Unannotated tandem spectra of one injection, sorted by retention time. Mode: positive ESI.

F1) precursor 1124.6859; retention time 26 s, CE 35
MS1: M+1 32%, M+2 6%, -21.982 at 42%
MAIN PEAKS: m/z 1065.620, 1066.606, 1106.593
OTHER PEAKS: m/z 994.613, 995.604, 1038.656, 1096.640, 1105.649

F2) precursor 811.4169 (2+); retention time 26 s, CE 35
MAIN PEAKS: m/z 680.258, 736.752, 737.580, 1165.599
OTHER PEAKS: m/z 666.449, 680.983, 722.994, 788.616, 793.685, 1065.579, 1066.530, 1164.621, 1221.983, 1222.679

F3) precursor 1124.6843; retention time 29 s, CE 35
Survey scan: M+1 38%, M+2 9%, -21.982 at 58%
MAIN PEAKS: m/z 1065.658, 1066.663, 1105.667, 1106.678
OTHER PEAKS: m/z 994.586, 995.596, 1037.712, 1038.689, 1095.655, 1096.722

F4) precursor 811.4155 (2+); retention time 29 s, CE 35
MAIN PEAKS: m/z 680.233, 736.745, 737.404, 788.446
OTHER PEAKS: m/z 666.352, 681.047, 722.792, 728.166, 793.538, 1065.438, 1164.441, 1165.556, 1166.577, 1222.587

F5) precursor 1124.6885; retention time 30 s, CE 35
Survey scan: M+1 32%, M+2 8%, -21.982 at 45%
MAIN PEAKS: m/z 1065.636, 1066.620, 1106.627
OTHER PEAKS: m/z 994.651, 995.643, 1038.666, 1096.750, 1105.639

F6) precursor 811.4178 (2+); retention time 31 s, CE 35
MAIN PEAKS: m/z 680.199, 736.778, 737.476, 1165.546
OTHER PEAKS: m/z 666.192, 681.002, 722.750, 788.318, 788.941, 793.583, 1066.480, 1164.493, 1166.553, 1222.662

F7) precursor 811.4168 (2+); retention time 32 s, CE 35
MAIN PEAKS: m/z 680.187, 736.794, 737.595, 788.558
OTHER PEAKS: m/z 666.171, 681.054, 723.115, 728.155, 793.581, 1066.602, 1164.601, 1165.554, 1166.552, 1222.682

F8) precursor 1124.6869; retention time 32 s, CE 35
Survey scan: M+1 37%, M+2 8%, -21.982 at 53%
MAIN PEAKS: m/z 1065.667, 1066.652, 1106.670
OTHER PEAKS: m/z 994.601, 995.626, 1038.662, 1096.756, 1105.706

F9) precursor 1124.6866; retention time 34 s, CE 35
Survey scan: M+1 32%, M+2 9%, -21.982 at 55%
MAIN PEAKS: m/z 1065.826, 1066.713, 1106.727
OTHER PEAKS: m/z 994.696, 995.725, 1038.811, 1096.709, 1105.853

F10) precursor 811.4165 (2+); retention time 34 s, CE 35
MAIN PEAKS: m/z 680.117, 736.601
OTHER PEAKS: m/z 666.094, 680.924, 722.354, 723.091, 737.558, 787.896, 788.537, 793.264, 1065.549, 1164.584, 1165.597, 1221.583

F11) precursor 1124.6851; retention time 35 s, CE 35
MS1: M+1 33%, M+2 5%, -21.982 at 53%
MAIN PEAKS: m/z 1065.633, 1066.613, 1106.623
OTHER PEAKS: m/z 994.588, 995.589, 1038.647, 1095.663, 1096.741, 1105.632

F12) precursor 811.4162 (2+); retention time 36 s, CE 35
MAIN PEAKS: m/z 680.079, 736.591, 788.097
OTHER PEAKS: m/z 665.782, 666.541, 680.997, 722.631, 737.462, 793.573, 801.769, 1065.494, 1164.515, 1165.578, 1221.647

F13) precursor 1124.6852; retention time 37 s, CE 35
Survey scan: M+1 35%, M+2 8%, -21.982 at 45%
MAIN PEAKS: m/z 1065.662, 1066.647, 1106.763
OTHER PEAKS: m/z 994.584, 995.648, 1038.836, 1096.690, 1105.660

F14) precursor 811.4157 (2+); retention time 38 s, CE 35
MAIN PEAKS: m/z 680.529, 736.677, 737.476
OTHER PEAKS: m/z 665.804, 666.455, 679.803, 723.060, 787.980, 788.585, 793.559, 1066.502, 1164.549, 1165.610, 1222.634

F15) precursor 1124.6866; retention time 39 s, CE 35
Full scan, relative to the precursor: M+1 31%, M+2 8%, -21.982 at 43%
MAIN PEAKS: m/z 1065.637, 1066.641, 1106.711
OTHER PEAKS: m/z 994.581, 995.574, 1038.678, 1096.672, 1105.651

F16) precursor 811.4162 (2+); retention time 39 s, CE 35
MAIN PEAKS: m/z 680.117, 736.575
OTHER PEAKS: m/z 665.728, 666.541, 681.040, 722.662, 737.469, 788.152, 793.633, 801.607, 1065.435, 1164.526, 1165.579, 1221.619

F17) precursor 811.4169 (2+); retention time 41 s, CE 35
MAIN PEAKS: m/z 680.045, 736.615
OTHER PEAKS: m/z 665.876, 666.566, 680.969, 722.629, 737.439, 787.830, 788.521, 793.169, 1065.509, 1164.594, 1165.581, 1221.643

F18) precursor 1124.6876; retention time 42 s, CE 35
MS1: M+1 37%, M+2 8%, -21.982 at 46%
MAIN PEAKS: m/z 1065.634, 1066.647, 1106.636
OTHER PEAKS: m/z 994.560, 995.597, 1038.639, 1096.642, 1105.633

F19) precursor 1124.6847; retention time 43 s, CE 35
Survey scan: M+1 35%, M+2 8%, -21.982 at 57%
MAIN PEAKS: m/z 1065.670, 1066.671, 1105.704, 1106.716
OTHER PEAKS: m/z 994.559, 995.587, 1037.621, 1038.785, 1095.693

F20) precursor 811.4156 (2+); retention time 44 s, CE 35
MAIN PEAKS: m/z 679.808, 680.528, 736.614
OTHER PEAKS: m/z 666.108, 722.483, 723.124, 737.499, 788.128, 793.145, 1065.431, 1164.545, 1165.591, 1221.588, 1222.481

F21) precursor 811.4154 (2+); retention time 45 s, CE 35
MAIN PEAKS: m/z 680.108, 736.650
OTHER PEAKS: m/z 666.137, 680.918, 722.703, 728.045, 737.500, 788.138, 793.272, 801.747, 1065.490, 1164.579, 1165.576, 1221.591

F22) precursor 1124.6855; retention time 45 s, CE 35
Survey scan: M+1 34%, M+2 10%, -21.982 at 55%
MAIN PEAKS: m/z 1065.678, 1066.645, 1105.666, 1106.667
OTHER PEAKS: m/z 994.558, 995.621, 1037.805, 1038.672, 1096.636

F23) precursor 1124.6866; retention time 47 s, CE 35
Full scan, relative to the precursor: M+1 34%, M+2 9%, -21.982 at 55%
MAIN PEAKS: m/z 1065.651, 1066.653, 1106.706
OTHER PEAKS: m/z 994.533, 995.600, 1038.762, 1096.758, 1105.816

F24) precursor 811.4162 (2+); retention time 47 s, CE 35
MAIN PEAKS: m/z 679.912, 680.542, 736.631
OTHER PEAKS: m/z 666.131, 722.690, 737.387, 788.185, 793.098, 801.790, 1065.511, 1164.545, 1165.567, 1221.585, 1222.634

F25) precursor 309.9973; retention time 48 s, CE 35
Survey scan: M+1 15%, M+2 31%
MAIN PEAKS: m/z 244.093, 246.073, 267.918, 281.946
OTHER PEAKS: m/z 177.098, 201.994, 204.052, 208.081, 209.127, 210.104, 245.284, 247.054

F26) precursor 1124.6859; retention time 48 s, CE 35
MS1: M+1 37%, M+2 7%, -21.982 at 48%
MAIN PEAKS: m/z 1065.646, 1066.656, 1106.631
OTHER PEAKS: m/z 994.654, 995.704, 1038.621, 1095.671, 1096.723, 1105.638

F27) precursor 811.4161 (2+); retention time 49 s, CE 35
MAIN PEAKS: m/z 680.117, 736.633
OTHER PEAKS: m/z 665.908, 666.561, 680.980, 722.654, 727.779, 737.480, 788.146, 793.228, 1065.495, 1164.588, 1165.577, 1221.621

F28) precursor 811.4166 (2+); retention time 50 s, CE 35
MAIN PEAKS: m/z 679.842, 680.492, 736.651
OTHER PEAKS: m/z 666.094, 722.653, 737.524, 788.535, 793.213, 794.009, 801.795, 1065.538, 1164.554, 1165.561, 1221.595

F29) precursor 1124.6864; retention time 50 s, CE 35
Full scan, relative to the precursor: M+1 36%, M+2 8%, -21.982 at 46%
MAIN PEAKS: m/z 1065.679, 1066.644, 1105.685, 1106.668
OTHER PEAKS: m/z 863.517, 994.595, 995.713, 1038.753, 1095.721, 1096.706

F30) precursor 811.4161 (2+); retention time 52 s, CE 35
MAIN PEAKS: m/z 680.126, 736.698, 737.462
OTHER PEAKS: m/z 666.191, 680.978, 722.676, 727.887, 788.266, 788.948, 793.190, 1065.511, 1164.515, 1165.580, 1222.581

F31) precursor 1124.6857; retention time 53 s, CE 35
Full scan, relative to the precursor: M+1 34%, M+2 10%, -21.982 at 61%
MAIN PEAKS: m/z 1065.642, 1066.616, 1106.624
OTHER PEAKS: m/z 994.596, 995.593, 1038.644, 1096.671, 1105.649

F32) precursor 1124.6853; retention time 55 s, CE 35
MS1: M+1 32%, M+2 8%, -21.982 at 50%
MAIN PEAKS: m/z 1065.710, 1066.631, 1105.667, 1106.664
OTHER PEAKS: m/z 994.556, 995.649, 1037.660, 1038.647, 1095.627, 1096.650

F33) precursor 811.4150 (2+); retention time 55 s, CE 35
MAIN PEAKS: m/z 680.119, 736.652, 737.503, 788.191
OTHER PEAKS: m/z 666.344, 681.000, 722.373, 723.069, 789.043, 1065.533, 1164.514, 1165.556, 1221.580, 1222.505

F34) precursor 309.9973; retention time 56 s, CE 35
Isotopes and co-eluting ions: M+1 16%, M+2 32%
MAIN PEAKS: m/z 203.976, 244.065, 246.061, 267.981, 282.022
OTHER PEAKS: m/z 176.987, 202.089, 208.229, 209.059, 210.044, 211.160, 245.208, 247.155

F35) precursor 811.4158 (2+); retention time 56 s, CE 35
MAIN PEAKS: m/z 680.383, 736.751, 737.464
OTHER PEAKS: m/z 666.403, 722.889, 728.167, 788.562, 793.218, 794.058, 1066.579, 1164.590, 1165.578, 1166.722, 1222.502

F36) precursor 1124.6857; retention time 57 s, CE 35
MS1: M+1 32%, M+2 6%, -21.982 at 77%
MAIN PEAKS: m/z 1065.635, 1066.630, 1106.621
OTHER PEAKS: m/z 994.608, 995.681, 1038.611, 1096.706, 1105.629

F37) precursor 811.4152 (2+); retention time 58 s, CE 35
MAIN PEAKS: m/z 679.841, 680.516, 736.630
OTHER PEAKS: m/z 666.235, 722.713, 737.471, 788.188, 788.951, 793.307, 801.774, 1065.508, 1164.511, 1165.538, 1222.603

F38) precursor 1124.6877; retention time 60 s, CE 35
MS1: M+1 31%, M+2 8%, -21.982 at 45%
MAIN PEAKS: m/z 1065.707, 1066.653, 1106.685
OTHER PEAKS: m/z 994.623, 995.609, 1038.679, 1096.713, 1105.725

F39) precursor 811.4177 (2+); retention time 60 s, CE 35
MAIN PEAKS: m/z 680.244, 736.401, 737.058, 788.610
OTHER PEAKS: m/z 666.394, 681.062, 722.853, 787.894, 1066.607, 1164.559, 1165.583, 1166.628, 1221.722, 1222.639

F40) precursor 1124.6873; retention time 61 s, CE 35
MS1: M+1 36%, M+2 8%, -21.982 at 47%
MAIN PEAKS: m/z 1065.686, 1066.670, 1105.701, 1106.659
OTHER PEAKS: m/z 994.566, 995.589, 1037.684, 1038.695, 1095.783, 1096.728

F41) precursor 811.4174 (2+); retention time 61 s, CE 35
MAIN PEAKS: m/z 680.232, 736.739, 737.473, 788.268
OTHER PEAKS: m/z 666.545, 680.987, 723.016, 728.222, 788.999, 793.267, 1065.592, 1164.601, 1165.569, 1222.629

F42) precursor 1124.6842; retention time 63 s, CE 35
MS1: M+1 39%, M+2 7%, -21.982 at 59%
MAIN PEAKS: m/z 1065.642, 1066.659, 1105.645, 1106.725
OTHER PEAKS: m/z 994.587, 995.642, 1037.742, 1038.732, 1095.619, 1096.751

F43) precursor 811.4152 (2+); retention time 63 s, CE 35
MAIN PEAKS: m/z 680.102, 736.620
OTHER PEAKS: m/z 665.871, 666.581, 680.969, 722.358, 723.086, 737.393, 788.133, 793.598, 1065.513, 1164.532, 1165.588, 1221.552

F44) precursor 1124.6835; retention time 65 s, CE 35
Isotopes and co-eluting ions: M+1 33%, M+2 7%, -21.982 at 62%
MAIN PEAKS: m/z 1065.662, 1066.641, 1105.669, 1106.680
OTHER PEAKS: m/z 994.603, 995.690, 1037.677, 1038.716, 1096.788

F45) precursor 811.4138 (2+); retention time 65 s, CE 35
MAIN PEAKS: m/z 679.783, 680.521, 736.628
OTHER PEAKS: m/z 666.525, 722.715, 727.778, 737.624, 788.130, 793.206, 801.758, 1065.531, 1164.482, 1165.589, 1221.523

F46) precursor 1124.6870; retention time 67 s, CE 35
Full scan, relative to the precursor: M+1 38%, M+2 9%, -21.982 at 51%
MAIN PEAKS: m/z 1065.743, 1066.647, 1105.724, 1106.657
OTHER PEAKS: m/z 994.633, 995.633, 1038.663, 1095.708, 1096.746

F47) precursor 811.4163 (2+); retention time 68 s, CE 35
MAIN PEAKS: m/z 680.158, 736.628, 737.481, 788.555
OTHER PEAKS: m/z 665.897, 666.542, 680.949, 722.656, 787.901, 793.217, 1065.487, 1164.540, 1165.548, 1222.658

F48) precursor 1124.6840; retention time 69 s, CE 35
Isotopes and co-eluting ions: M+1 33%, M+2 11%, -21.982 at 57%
MAIN PEAKS: m/z 1065.703, 1066.684, 1106.681
OTHER PEAKS: m/z 994.724, 995.749, 1038.613, 1096.693, 1105.735

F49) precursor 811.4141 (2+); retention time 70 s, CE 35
MAIN PEAKS: m/z 680.118, 736.677
OTHER PEAKS: m/z 666.138, 680.929, 722.651, 737.522, 788.212, 793.703, 801.779, 1065.472, 1066.566, 1164.639, 1165.632, 1221.530

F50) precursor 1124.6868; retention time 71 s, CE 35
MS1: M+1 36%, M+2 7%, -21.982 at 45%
MAIN PEAKS: m/z 1065.650, 1066.652, 1106.703
OTHER PEAKS: m/z 994.601, 995.565, 1038.661, 1096.664, 1105.654

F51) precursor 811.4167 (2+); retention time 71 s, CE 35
MAIN PEAKS: m/z 680.097, 736.603
OTHER PEAKS: m/z 665.814, 666.509, 680.940, 722.738, 737.499, 788.124, 793.157, 793.943, 1065.525, 1164.497, 1165.523, 1221.589

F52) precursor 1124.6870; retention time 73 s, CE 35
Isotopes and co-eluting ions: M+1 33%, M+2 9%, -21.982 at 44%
MAIN PEAKS: m/z 1065.645, 1066.635, 1105.684, 1106.646
OTHER PEAKS: m/z 994.562, 995.576, 1037.639, 1038.620, 1096.623

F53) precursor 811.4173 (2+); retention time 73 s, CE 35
MAIN PEAKS: m/z 680.093, 736.595
OTHER PEAKS: m/z 666.103, 681.052, 722.630, 737.436, 787.936, 788.569, 793.228, 802.133, 1065.568, 1164.518, 1165.605, 1221.642

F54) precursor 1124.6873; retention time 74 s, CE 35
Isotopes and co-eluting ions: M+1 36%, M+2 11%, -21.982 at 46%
MAIN PEAKS: m/z 1065.641, 1066.619, 1106.726
OTHER PEAKS: m/z 994.605, 995.703, 1038.639, 1095.673, 1096.628, 1105.643

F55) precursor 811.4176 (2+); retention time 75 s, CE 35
MAIN PEAKS: m/z 679.855, 680.466, 736.638, 737.466
OTHER PEAKS: m/z 666.146, 722.825, 788.240, 793.100, 794.007, 801.881, 1164.540, 1165.597, 1221.657, 1222.613

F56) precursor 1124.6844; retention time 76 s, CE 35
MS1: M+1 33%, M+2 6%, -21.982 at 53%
MAIN PEAKS: m/z 1065.637, 1066.630, 1106.635
OTHER PEAKS: m/z 994.618, 995.706, 1038.625, 1096.646, 1105.664

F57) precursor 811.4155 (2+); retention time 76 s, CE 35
MAIN PEAKS: m/z 679.847, 680.570, 736.605, 737.465
OTHER PEAKS: m/z 665.912, 666.654, 722.683, 787.802, 788.407, 1065.465, 1164.581, 1165.519, 1221.563, 1222.579

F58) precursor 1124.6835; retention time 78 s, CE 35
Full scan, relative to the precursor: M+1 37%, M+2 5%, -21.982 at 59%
MAIN PEAKS: m/z 1065.704, 1066.637, 1105.662, 1106.659
OTHER PEAKS: m/z 994.585, 995.704, 1037.732, 1038.695, 1095.597, 1096.798

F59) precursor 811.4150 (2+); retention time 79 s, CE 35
MAIN PEAKS: m/z 679.802, 680.516, 736.602
OTHER PEAKS: m/z 666.052, 722.364, 723.118, 737.446, 787.822, 788.528, 793.210, 1065.452, 1164.548, 1165.550, 1221.607

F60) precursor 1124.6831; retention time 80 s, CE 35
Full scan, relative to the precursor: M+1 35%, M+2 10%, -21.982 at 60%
MAIN PEAKS: m/z 1065.666, 1066.647, 1105.642, 1106.625
OTHER PEAKS: m/z 994.598, 995.558, 1037.693, 1038.655, 1095.637, 1096.703

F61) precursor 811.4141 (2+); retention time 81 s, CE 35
MAIN PEAKS: m/z 680.455, 736.653, 737.492
OTHER PEAKS: m/z 666.122, 679.797, 722.740, 727.973, 787.844, 788.522, 793.112, 1065.487, 1066.513, 1164.553, 1165.559

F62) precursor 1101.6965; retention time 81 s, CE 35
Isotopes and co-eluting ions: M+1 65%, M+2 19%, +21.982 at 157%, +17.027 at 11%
MAIN PEAKS: m/z 647.291, 665.287, 1083.680
OTHER PEAKS: m/z 339.264, 485.283, 486.207, 514.291, 607.228, 632.307, 891.425, 892.356, 970.357, 1043.395

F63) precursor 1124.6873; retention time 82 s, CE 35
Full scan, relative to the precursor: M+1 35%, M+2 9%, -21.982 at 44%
MAIN PEAKS: m/z 1065.682, 1066.663, 1105.663, 1106.666
OTHER PEAKS: m/z 994.603, 995.595, 1037.693, 1038.644, 1095.628, 1096.712

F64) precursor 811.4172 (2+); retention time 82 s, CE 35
MAIN PEAKS: m/z 680.101, 736.634, 737.469
OTHER PEAKS: m/z 665.865, 666.612, 680.937, 722.653, 788.093, 789.017, 793.694, 1065.545, 1164.584, 1165.609, 1221.571

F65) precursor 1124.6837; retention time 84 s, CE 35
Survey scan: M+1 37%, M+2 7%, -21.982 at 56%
MAIN PEAKS: m/z 1065.658, 1066.654, 1106.622
OTHER PEAKS: m/z 994.599, 995.651, 1038.663, 1096.711, 1105.632

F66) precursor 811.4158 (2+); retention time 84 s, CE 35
MAIN PEAKS: m/z 680.119, 736.706, 737.391, 788.264
OTHER PEAKS: m/z 666.392, 681.026, 722.766, 738.020, 793.227, 794.046, 1066.574, 1164.595, 1165.568, 1222.642

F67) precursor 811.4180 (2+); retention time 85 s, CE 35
MAIN PEAKS: m/z 679.857, 680.548, 736.389, 737.060, 787.924, 1164.582
OTHER PEAKS: m/z 666.160, 722.666, 788.631, 793.253, 1065.559, 1165.635, 1221.643, 1222.637

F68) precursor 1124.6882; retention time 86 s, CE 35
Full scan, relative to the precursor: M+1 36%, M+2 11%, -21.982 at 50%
MAIN PEAKS: m/z 1065.696, 1066.633, 1105.675, 1106.647
OTHER PEAKS: m/z 994.610, 995.671, 1037.647, 1038.631

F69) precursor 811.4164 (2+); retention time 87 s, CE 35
MAIN PEAKS: m/z 680.274, 736.773, 737.421, 1165.583
OTHER PEAKS: m/z 666.467, 681.129, 722.521, 723.206, 727.957, 788.262, 789.104, 794.035, 1164.557, 1166.509

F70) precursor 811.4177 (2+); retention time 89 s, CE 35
MAIN PEAKS: m/z 680.131, 736.609
OTHER PEAKS: m/z 666.560, 681.031, 722.404, 723.185, 737.429, 787.830, 788.528, 793.233, 1065.489, 1164.569, 1165.582, 1221.681

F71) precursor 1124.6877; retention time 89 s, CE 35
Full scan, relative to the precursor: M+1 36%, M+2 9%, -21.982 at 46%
MAIN PEAKS: m/z 1065.732, 1066.641, 1105.690, 1106.645
OTHER PEAKS: m/z 994.569, 995.744, 1037.656, 1038.693, 1095.671, 1096.737

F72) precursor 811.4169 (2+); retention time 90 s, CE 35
MAIN PEAKS: m/z 680.064, 736.627
OTHER PEAKS: m/z 666.107, 680.898, 722.696, 737.518, 788.194, 793.252, 1065.455, 1066.520, 1164.551, 1165.590, 1221.626, 1222.579

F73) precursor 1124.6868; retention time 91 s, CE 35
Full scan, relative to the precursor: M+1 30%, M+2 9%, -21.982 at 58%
MAIN PEAKS: m/z 1065.675, 1066.662, 1105.664, 1106.673
OTHER PEAKS: m/z 994.590, 995.637, 1037.688, 1038.649, 1095.630, 1096.709

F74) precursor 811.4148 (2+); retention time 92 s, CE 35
MAIN PEAKS: m/z 680.125, 736.687
OTHER PEAKS: m/z 665.776, 666.536, 680.980, 722.634, 737.552, 788.170, 793.182, 793.901, 1065.474, 1164.590, 1165.628, 1221.628

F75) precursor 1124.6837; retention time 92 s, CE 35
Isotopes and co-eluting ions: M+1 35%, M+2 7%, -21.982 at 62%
MAIN PEAKS: m/z 1065.714, 1066.657, 1105.715, 1106.639
OTHER PEAKS: m/z 994.588, 995.619, 1037.600, 1038.695, 1095.674

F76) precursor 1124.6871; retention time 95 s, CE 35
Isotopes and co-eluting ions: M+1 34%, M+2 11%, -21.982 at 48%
MAIN PEAKS: m/z 1065.707, 1066.659, 1105.688, 1106.675
OTHER PEAKS: m/z 994.568, 995.594, 1037.732, 1038.658, 1095.683, 1096.779

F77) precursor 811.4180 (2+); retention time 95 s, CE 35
MAIN PEAKS: m/z 679.842, 680.516, 736.700
OTHER PEAKS: m/z 666.161, 722.732, 737.508, 787.940, 788.600, 793.494, 1065.491, 1164.544, 1165.567, 1221.557, 1222.578

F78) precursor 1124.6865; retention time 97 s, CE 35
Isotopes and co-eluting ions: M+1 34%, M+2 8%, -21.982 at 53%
MAIN PEAKS: m/z 1065.614, 1066.644, 1106.731
OTHER PEAKS: m/z 994.586, 995.667, 1038.670, 1096.759, 1105.706

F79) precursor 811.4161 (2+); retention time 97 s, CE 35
MAIN PEAKS: m/z 666.117, 679.851, 680.490, 722.633, 736.294, 737.022, 788.157, 1164.547
OTHER PEAKS: m/z 793.201, 801.719, 1065.489, 1165.618, 1221.602, 1222.587

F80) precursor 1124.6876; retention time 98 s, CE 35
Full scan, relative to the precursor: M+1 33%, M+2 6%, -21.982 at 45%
MAIN PEAKS: m/z 1065.658, 1066.644, 1105.638, 1106.624
OTHER PEAKS: m/z 994.577, 995.621, 1037.635, 1038.727, 1095.627, 1096.628

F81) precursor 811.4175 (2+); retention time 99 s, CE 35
MAIN PEAKS: m/z 680.433, 736.669, 737.478, 788.316
OTHER PEAKS: m/z 666.518, 679.793, 722.727, 728.075, 793.168, 794.000, 1065.551, 1164.544, 1165.596, 1222.640

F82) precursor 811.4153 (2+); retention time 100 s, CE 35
MAIN PEAKS: m/z 680.134, 736.658, 737.487, 788.146
OTHER PEAKS: m/z 666.120, 681.092, 722.717, 788.934, 793.622, 801.809, 1065.496, 1164.483, 1165.554, 1221.685

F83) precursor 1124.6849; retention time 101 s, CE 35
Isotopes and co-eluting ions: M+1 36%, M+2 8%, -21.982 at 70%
MAIN PEAKS: m/z 1065.682, 1066.644, 1105.697, 1106.664
OTHER PEAKS: m/z 994.640, 995.759, 1037.712, 1038.768, 1095.626, 1096.666

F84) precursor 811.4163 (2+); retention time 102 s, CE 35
MAIN PEAKS: m/z 666.113, 679.838, 680.481, 736.366, 737.043, 1164.607
OTHER PEAKS: m/z 722.714, 787.916, 788.569, 793.236, 794.035, 1065.514, 1165.589, 1221.629

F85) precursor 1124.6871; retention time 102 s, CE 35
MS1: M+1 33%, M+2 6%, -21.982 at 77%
MAIN PEAKS: m/z 1065.651, 1066.621, 1106.712
OTHER PEAKS: m/z 994.680, 995.688, 1038.584, 1096.693, 1105.839

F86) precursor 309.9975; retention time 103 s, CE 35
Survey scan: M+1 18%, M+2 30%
MAIN PEAKS: m/z 244.053, 246.050, 267.940, 282.035
OTHER PEAKS: m/z 175.103, 177.064, 202.088, 204.012, 208.165, 209.138, 211.111, 245.196, 247.070, 281.332

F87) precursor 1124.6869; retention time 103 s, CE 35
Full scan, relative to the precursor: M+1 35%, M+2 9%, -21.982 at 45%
MAIN PEAKS: m/z 1065.613, 1066.625, 1105.682, 1106.639
OTHER PEAKS: m/z 994.623, 995.643, 1037.668, 1038.705, 1095.667, 1096.752

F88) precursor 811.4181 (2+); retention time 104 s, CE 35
MAIN PEAKS: m/z 679.936, 680.584, 736.680, 737.502
OTHER PEAKS: m/z 666.284, 723.005, 727.716, 788.684, 793.210, 1065.536, 1066.517, 1164.554, 1165.631, 1222.609

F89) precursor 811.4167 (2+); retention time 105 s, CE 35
MAIN PEAKS: m/z 680.427, 736.756, 737.486
OTHER PEAKS: m/z 666.235, 671.735, 679.824, 723.008, 788.330, 789.030, 794.200, 1066.608, 1164.578, 1165.576, 1222.621

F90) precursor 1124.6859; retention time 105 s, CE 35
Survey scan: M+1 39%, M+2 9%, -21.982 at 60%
MAIN PEAKS: m/z 1065.708, 1066.653, 1105.688, 1106.659
OTHER PEAKS: m/z 994.556, 995.713, 1037.677, 1038.744, 1095.653, 1096.644

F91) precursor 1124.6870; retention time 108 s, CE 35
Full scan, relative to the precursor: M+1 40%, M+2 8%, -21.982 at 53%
MAIN PEAKS: m/z 1065.690, 1066.647, 1106.669
OTHER PEAKS: m/z 994.615, 995.657, 1038.686, 1096.702, 1105.690

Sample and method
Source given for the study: Brassica oleracea var. capitata
Acquired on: LTQ-FT (Thermo Fisher Scientific)
This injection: organism: Brassica oleracea var. capitata; tissue: leaf; cultivar: YR Tenkuu
Dataset: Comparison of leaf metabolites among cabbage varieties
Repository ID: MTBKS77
